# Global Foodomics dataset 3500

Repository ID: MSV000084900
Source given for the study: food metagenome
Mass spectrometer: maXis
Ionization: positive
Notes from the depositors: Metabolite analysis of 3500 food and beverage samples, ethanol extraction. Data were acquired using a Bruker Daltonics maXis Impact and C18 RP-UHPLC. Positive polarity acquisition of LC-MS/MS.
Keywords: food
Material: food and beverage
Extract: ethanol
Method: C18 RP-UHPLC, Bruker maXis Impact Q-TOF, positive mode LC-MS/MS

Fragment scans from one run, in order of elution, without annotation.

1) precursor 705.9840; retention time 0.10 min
strong (>30%): 602.0248 644.0123 705.9860
medium (5-30%): 645.0107 685.9748
weak (<5%): 582.0075

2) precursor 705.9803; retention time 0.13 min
strong (>30%): 644.0101 705.9805
medium (5-30%): 602.0236 603.0282 645.0189
weak (<5%): 582.0249

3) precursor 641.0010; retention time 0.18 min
strong (>30%): 602.0201
medium (5-30%): 603.0195

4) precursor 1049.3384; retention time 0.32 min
strong (>30%): 365.1056
medium (5-30%): 362.0971 366.1088
weak (<5%): 367.1106 533.1541

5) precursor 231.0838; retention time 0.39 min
strong (>30%): 229.1547 231.0839
medium (5-30%): 72.9355 97.9687 100.9441 110.9750 118.9438 124.0830 128.9863 142.0861 144.9589 147.0034 154.0457 159.0003 162.9873 186.1147

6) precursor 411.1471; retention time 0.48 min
strong (>30%): 231.0836
medium (5-30%): 203.0525 205.0681 232.0867
weak (<5%): 229.0312

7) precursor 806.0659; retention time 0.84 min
strong (>30%): 185.0416 644.0091
medium (5-30%): 203.0542 205.0668 365.1035 645.0097

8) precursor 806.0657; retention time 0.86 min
strong (>30%): 185.0421 644.0129
medium (5-30%): 183.0982 186.0456 203.0511 207.0254 365.1066 622.0262

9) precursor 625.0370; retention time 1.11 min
strong (>30%): 622.0284
medium (5-30%): 540.0058 623.0315
weak (<5%): 477.9896 558.0165

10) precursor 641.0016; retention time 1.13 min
strong (>30%): 602.0208

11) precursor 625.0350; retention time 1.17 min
strong (>30%): 622.0287
medium (5-30%): 540.0061 623.0315
weak (<5%): 477.9893 558.0176

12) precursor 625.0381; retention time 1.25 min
strong (>30%): 622.0288
medium (5-30%): 540.0063 623.0316
weak (<5%): 477.9897 558.0168
